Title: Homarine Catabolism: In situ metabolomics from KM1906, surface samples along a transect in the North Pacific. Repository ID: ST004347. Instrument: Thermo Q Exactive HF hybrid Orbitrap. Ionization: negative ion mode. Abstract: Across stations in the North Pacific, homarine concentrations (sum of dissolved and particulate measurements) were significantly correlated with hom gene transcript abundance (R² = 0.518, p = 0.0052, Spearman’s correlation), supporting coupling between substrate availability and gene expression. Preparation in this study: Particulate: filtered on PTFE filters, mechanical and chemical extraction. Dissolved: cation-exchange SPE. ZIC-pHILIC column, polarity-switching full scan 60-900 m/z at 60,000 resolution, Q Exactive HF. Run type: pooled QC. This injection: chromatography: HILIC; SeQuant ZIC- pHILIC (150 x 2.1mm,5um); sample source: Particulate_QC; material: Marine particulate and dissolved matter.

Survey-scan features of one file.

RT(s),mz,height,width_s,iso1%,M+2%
5,76.997,3.1e5,4,-,-
5,96.008,2.7e5,7,-,-
5,98.024,2.7e5,6,-,-
5,98.955,1.9e5,6,-,-
5,198.022,1.4e5,7,-,-
5,62.984,1.0e5,9,-,-
6,145.051,3.9e5,4,-,-
6,120.056,2.7e5,3,-,-
6,63.991,2.2e5,5,-,-
6,156.942,1.9e5,4,-,-
6,131.035,1.6e5,5,-,-
6,138.066,1.2e5,8,-,-
6,100.039,8.2e4,16,-,-
7,115.003,1.3e5,14,-,-
9,201.113,6.0e4,7,-,-
10,146.965,2.0e5,9,-,-
10,254.013,1.0e5,14,-,-
10,209.949,9.6e4,5,-,-
10,227.153,9.2e4,10,-,-
10,283.630,6.3e4,7,-,-
11,114.935,1.9e5,9,-,-
11,187.097,8.4e4,21,-,-
11,171.102,7.1e4,12,-,-
11,194.939,6.6e4,10,-,-
11,248.080,5.8e4,10,-,-
11,103.039,4.8e4,7,-,-
12,82.040,2.8e5,7,-,-
12,186.078,1.2e5,11,-,-
12,146.071,8.3e4,10,-,-
12,236.953,5.6e4,9,-,-
13,130.040,2.1e5,11,-,-
13,118.040,1.9e5,8,-,-
13,221.154,8.0e4,12,-,-
13,474.286,6.9e4,11,-,-
13,93.017,5.5e4,7,-,-
13,198.022,5.3e4,7,-,-
14,313.931,2.5e5,54,-,-
14,265.148,5.5e4,12,-,-
15,272.883,2.0e5,33,-,-
15,337.331,6.9e4,14,-,-
16,134.960,6.6e4,11,-,-
16,253.217,5.6e4,8,-,-
18,238.128,6.8e4,12,-,-
19,169.098,7.6e4,11,-,-
19,128.034,5.0e4,12,-,-
20,174.954,4.9e4,7,-,-
22,212.017,3.1e5,18,-,-
22,211.278,2.9e5,7,-,-
22,212.876,2.8e5,11,-,-
22,61.001,2.7e5,6,-,-
22,61.115,1.7e5,5,-,-
22,199.007,1.0e5,15,-,-
22,123.922,7.8e4,8,-,-
22,82.960,7.4e4,18,-,-
23,61.017,3.6e5,7,-,-
23,212.236,2.8e5,5,-,-
23,135.035,1.1e5,23,-,-
23,337.907,9.4e4,17,-,-
23,112.998,8.7e4,28,-,-
24,215.082,8.9e4,25,-,-
25,227.142,1.2e5,12,-,-
25,61.998,1.8e5,61,-,-
25,227.202,1.7e5,110,-,-
27,82.040,2.4e5,8,-,-
27,283.638,8.7e4,373,-,-
27,146.097,7.1e4,5,-,-
28,215.009,1.8e5,115,-,-
28,241.217,9.0e4,11,-,-
29,139.937,1.5e5,34,-,-
29,165.018,8.6e4,7,-,-
30,132.056,2.7e5,4,-,-
30,121.051,1.4e5,17,-,-
30,201.113,1.0e5,13,-,-
30,111.936,9.4e4,67,-,-
31,63.961,8.7e4,8,-,-
31,123.902,5.8e4,18,-,-
32,195.906,1.2e5,24,-,-
32,95.024,1.0e5,6,-,-
32,248.080,8.6e4,11,-,-
34,109.040,4.4e5,5,-,-
34,107.035,4.3e5,4,-,-
34,91.029,3.8e5,7,-,-
34,145.051,2.2e5,7,-,-
34,92.024,1.9e5,8,-,-
34,65.013,1.8e5,7,-,-
34,65.997,1.5e5,22,-,-
34,171.067,9.5e4,11,-,-
35,117.091,3.0e5,34,-,-
35,114.935,2.1e5,25,-,-
35,123.972,5.8e4,24,-,-
37,211.912,4.2e5,10,-,-
37,61.017,4.2e5,7,-,-
37,151.039,7.7e4,9,-,-
37,94.931,6.7e4,9,-,-
37,158.126,5.6e4,9,-,-
38,61.017,2.9e5,8,-,-
38,212.240,1.9e5,19,-,-
39,61.001,2.2e5,10,-,-
39,227.135,1.2e5,17,-,-
39,117.091,2.7e5,138,-,-
39,109.941,1.7e5,82,-,-
39,76.990,5.4e4,4,-,-
40,63.991,7.1e4,7,-,-
42,339.200,1.2e5,81,-,-
42,129.055,6.9e4,17,-,-
43,61.001,2.7e5,43,-,-
44,265.158,7.3e4,31,-,-
45,248.080,9.5e4,19,-,-
45,81.045,5.8e4,8,-,-
45,283.630,5.6e4,35,-,-
47,120.056,8.8e4,20,-,-
48,212.018,1.5e5,29,-,-
48,187.097,8.0e4,57,-,-
48,122.966,5.9e4,26,-,-
48,61.036,4.9e4,10,-,-
49,134.035,7.8e4,9,-,-
49,326.188,7.0e4,38,-,-
49,72.992,5.6e4,9,-,-
50,61.001,2.5e5,20,-,-
50,101.023,7.3e4,55,-,-
50,87.008,5.4e4,6,-,-
51,82.040,1.1e5,11,-,-
51,96.969,7.2e4,32,-,-
51,288.909,6.9e4,51,-,-
51,112.998,6.8e4,16,-,-
52,83.024,4.0e5,12,-,-
52,227.057,7.5e4,28,-,-
52,146.024,7.5e4,42,-,-
52,140.965,7.0e4,35,-,-
52,65.997,6.6e4,9,-,-
52,111.019,6.0e4,18,-,-
53,155.946,6.8e4,51,-,-
53,227.129,9.6e4,15,-,-
53,75.993,5.0e4,10,-,-
54,138.941,5.5e4,9,-,-
55,74.993,3.0e5,8,-,-
56,337.331,8.2e4,48,-,-
57,114.935,1.2e5,4,-,-
57,71.013,6.5e4,9,-,-
58,165.018,6.8e4,18,-,-
59,143.071,6.4e4,9,-,-
59,188.092,5.8e4,9,-,-
60,214.081,4.3e5,7,-,-
60,227.125,9.0e4,20,-,-
60,211.273,5.0e4,6,-,-
61,76.990,6.0e4,13,-,-
62,92.024,1.2e5,9,-,-
62,68.013,1.1e5,20,-,-
62,201.113,6.0e4,14,-,-
63,61.017,1.5e5,16,-,-
63,169.098,1.1e5,60,-,-
63,238.127,1.0e5,44,-,-
63,254.013,5.6e4,6,-,-
63,184.937,5.1e4,13,-,-
64,312.172,5.2e4,12,-,-
64,100.040,4.6e4,5,-,-
65,474.286,7.0e4,10,-,-
67,71.013,6.5e4,8,-,-
69,114.935,1.9e5,25,-,-
70,65.013,9.5e4,9,-,-
70,81.045,9.2e4,8,-,-
70,143.071,5.5e4,6,-,-
72,165.018,6.5e4,6,-,-
73,61.001,2.8e5,60,-,-
73,232.924,2.4e5,101,-,-
73,61.017,2.0e5,13,-,-
73,227.121,1.1e5,16,-,-
73,93.018,1.0e5,20,-,-
74,112.998,8.9e4,9,-,-
74,61.036,5.1e4,8,-,-
75,249.970,1.9e5,8,-,-
75,72.992,6.5e4,17,-,-
75,215.082,6.2e4,17,-,-
75,171.102,5.6e4,16,-,-
76,61.017,3.7e5,12,-,-
76,258.921,2.1e5,82,-,-
76,241.217,7.1e4,23,-,-
76,298.914,6.1e4,14,-,-
77,114.019,6.3e4,7,-,-
77,111.019,6.0e4,7,-,-
78,94.029,6.6e4,9,-,-
78,471.943,5.2e4,6,-,-
79,74.993,3.2e5,35,-,-
79,473.283,2.1e5,40,-,-
79,71.013,8.4e4,7,-,-
79,297.153,1.2e5,40,-,-
79,292.892,1.0e5,65,-,-
79,339.904,7.4e4,8,-,-
80,212.132,1.8e5,48,-,-
80,112.998,9.4e4,16,-,-
80,269.249,8.2e4,34,-,-
80,117.928,5.5e4,26,-,-
81,208.934,3.2e5,65,-,-
81,310.902,1.2e5,60,-,-
82,227.117,1.2e5,25,-,-
82,248.080,9.4e4,6,-,-
82,292.192,8.0e4,9,-,-
82,143.071,6.7e4,9,-,-
83,100.039,6.9e4,13,-,-
84,435.958,1.2e5,7,-,-
84,105.045,9.5e4,9,-,-
84,121.051,9.0e4,18,-,-
84,145.051,7.2e4,10,-,-
85,247.101,1.3e5,6,-,-
85,257.085,1.1e5,7,-,-
85,188.093,7.6e4,20,-,-
85,165.018,6.3e4,6,-,-
86,255.046,3.9e5,7,-,-
86,82.040,1.5e5,10,-,-
86,257.043,1.2e5,7,-,-
86,465.156,1.2e5,10,-,-
86,76.990,6.3e4,12,-,-
87,75.993,6.0e4,11,-,-
88,144.964,2.2e5,6,-,-
88,168.989,2.0e5,5,-,-
88,239.129,1.6e5,6,-,-
88,328.159,1.4e5,6,-,-
88,212.019,1.4e5,13,-,-
88,195.138,6.8e4,5,-,-
89,278.143,4.1e5,7,-,-
89,236.096,2.8e5,6,-,-
89,300.127,2.2e5,4,-,-
89,221.154,1.9e5,11,-,-
89,277.181,1.4e5,6,-,-
89,277.145,1.3e5,18,-,-
89,212.979,1.3e5,4,-,-
89,195.906,6.2e4,23,-,-
90,291.197,3.5e5,9,-,-
90,309.171,2.3e5,9,-,-
90,207.051,2.3e5,7,-,-
90,241.144,1.9e5,5,-,-
90,114.935,1.8e5,32,-,-
90,151.039,6.3e4,12,-,-
90,165.040,6.3e4,20,-,-
91,61.998,1.8e5,317,-,-
91,323.223,1.5e5,15,-,-
91,129.055,1.0e5,4,-,-
91,223.170,7.1e4,6,-,-
91,269.140,6.5e4,5,-,-
92,197.154,1.9e5,13,-,-
93,337.239,2.4e5,11,31,-
93,249.150,1.6e5,9,-,-
93,193.123,1.2e5,5,-,-
93,359.223,1.2e5,8,-,-
93,274.048,1.2e5,8,-,-
93,201.051,9.8e4,5,-,-
93,241.181,9.8e4,7,-,-
93,206.043,9.3e4,5,-,-
93,231.160,8.3e4,5,-,-
94,305.176,3.5e5,9,25,-
94,307.192,2.8e5,10,-,-
94,162.982,2.7e5,5,-,-
94,185.154,2.6e5,8,-,-
94,263.165,1.8e5,8,-,-
94,118.991,1.6e5,4,-,-
94,331.192,1.2e5,7,-,-
94,347.187,1.1e5,10,-,-
94,180.046,9.2e4,9,-,-
94,99.045,4.7e4,7,-,-
94,377.234,2.4e5,11,29,-
94,401.088,1.9e5,8,-,-
94,215.165,1.4e5,17,-,-
94,167.057,1.3e5,54,-,-
94,94.931,8.0e4,15,-,-
94,269.249,7.5e4,5,-,-
95,187.133,3.2e5,7,-,-
95,253.145,1.5e5,10,-,-
95,321.171,1.1e5,18,-,-
95,243.197,1.0e5,5,-,-
96,349.202,2.4e5,12,-,-
96,365.197,1.6e5,22,-,-
96,209.154,1.3e5,7,-,-
96,391.213,1.1e5,11,-,-
96,213.149,1.1e5,16,-,-
96,210.023,1.1e5,4,-,-
97,309.207,3.4e5,11,-,-
97,218.057,1.7e5,5,-,-
97,375.218,1.4e5,11,-,-
97,329.234,1.2e5,10,-,-
97,353.234,1.0e5,14,-,-
97,342.240,6.7e4,9,-,-
97,474.286,6.7e4,12,-,-
97,124.009,5.8e4,13,-,-
97,123.942,5.5e4,10,-,-
98,211.912,3.6e5,9,-,-
98,61.017,2.9e5,9,-,-
98,277.910,2.2e5,5,-,-
98,183.139,1.5e5,7,-,-
98,167.107,1.3e5,7,-,-
98,165.091,1.1e5,4,-,-
99,107.035,3.3e5,6,-,-
99,132.056,2.2e5,7,-,-
99,65.997,1.4e5,11,-,-
99,227.113,1.3e5,29,-,-
99,170.996,1.0e5,9,-,-
99,211.133,8.8e4,9,-,-
99,63.961,8.5e4,28,-,-
99,123.988,6.1e4,7,-,-
100,199.134,2.2e5,11,-,-
100,177.091,2.1e5,7,-,-
100,212.018,1.6e5,14,-,-
100,327.218,1.1e5,13,-,-
100,169.123,1.1e5,21,-,-
100,265.148,7.5e4,55,-,-
100,211.067,6.8e4,7,-,-
100,115.003,6.1e4,10,-,-
101,201.113,1.5e5,27,-,-
101,248.080,1.0e5,15,-,-
101,227.129,9.6e4,10,-,-
101,297.153,8.7e4,14,-,-
101,197.118,8.0e4,8,-,-
101,129.055,7.4e4,4,-,-
102,351.218,4.0e5,12,-,-
102,479.791,2.4e5,12,-,-
102,153.091,8.5e4,22,-,-
102,71.013,6.9e4,15,-,-
102,311.141,6.3e4,5,-,-
102,283.630,5.9e4,7,-,-
102,100.039,5.1e4,9,-,-
103,323.187,3.3e5,12,29,-
103,325.202,2.5e5,13,-,-
103,139.112,2.4e5,7,-,-
103,283.155,2.2e5,8,-,-
103,165.040,2.1e5,10,-,-
103,185.118,1.4e5,16,-,-
103,276.911,1.1e5,11,-,-
103,112.998,8.6e4,18,-,-
103,328.224,8.5e4,5,-,-
103,125.096,7.3e4,9,-,-
104,159.102,2.3e5,8,-,-
104,213.022,1.2e5,10,-,-
104,169.086,1.2e5,18,-,-
104,151.076,1.1e5,8,-,-
105,277.156,3.9e5,10,15,-
105,195.102,1.2e5,9,-,-
105,151.039,8.1e4,15,-,-
106,191.987,1.6e5,9,-,-
106,95.028,6.1e4,7,-,-
106,155.071,6.0e4,7,-,-
107,141.091,1.2e5,11,-,-
107,314.209,1.1e5,14,-,-
107,277.146,8.1e4,6,-,-
107,292.192,7.3e4,19,-,-
107,241.217,6.9e4,4,-,-
108,196.171,8.5e4,12,-,-
108,143.071,6.1e4,14,-,-
109,61.017,3.9e5,13,-,-
109,257.140,1.4e5,7,-,-
109,198.954,9.2e4,13,-,-
109,209.118,8.9e4,6,-,-
109,87.008,8.0e4,34,-,-
109,140.965,5.8e4,6,-,-
110,82.040,3.7e5,4,-,-
110,132.056,3.4e5,4,-,-
110,145.051,3.3e5,5,-,-
110,92.024,3.2e5,4,-,-
110,65.013,3.1e5,6,-,-
110,201.149,3.0e5,10,-,-
110,212.235,2.7e5,22,-,-
110,82.029,2.7e5,4,-,-
110,120.056,2.2e5,9,-,-
110,81.045,2.0e5,6,-,-
110,130.040,1.8e5,9,-,-
110,86.024,1.8e5,10,-,-
110,134.035,1.6e5,8,-,-
110,105.045,1.5e5,8,-,-
110,121.051,1.4e5,8,-,-
110,118.040,1.4e5,5,-,-
110,111.055,1.1e5,8,-,-
110,265.148,9.0e4,60,-,-
110,185.027,3.0e5,8,-,-
110,155.946,9.4e4,4,-,-
110,111.936,6.9e4,53,-,-
110,111.044,6.0e4,8,-,-
110,305.082,5.6e4,8,-,-
110,99.044,5.1e4,7,-,-
111,136.947,1.0e5,85,-,-
111,113.060,9.8e4,8,-,-
111,369.213,8.1e4,6,-,-
112,263.140,2.5e5,11,-,-
112,145.086,2.4e5,9,-,-
112,212.132,1.9e5,30,-,-
112,112.984,1.7e5,9,-,-
112,175.097,1.3e5,6,-,-
112,380.978,1.0e5,7,-,-
112,135.035,9.4e4,30,-,-
112,227.108,8.8e4,6,-,-
113,213.964,1.7e5,8,-,-
113,215.083,1.0e5,28,-,-
113,165.019,8.8e4,50,-,-
113,172.007,5.9e4,9,-,-
114,261.128,3.3e5,10,-,-
114,241.217,8.0e4,7,-,-
114,72.992,6.7e4,11,-,-
115,129.055,2.9e5,12,-,-
115,364.188,6.9e4,14,-,-
115,71.013,6.7e4,14,-,-
115,93.018,5.8e4,19,-,-
115,107.049,5.5e4,8,-,-
116,61.018,2.3e5,8,-,-
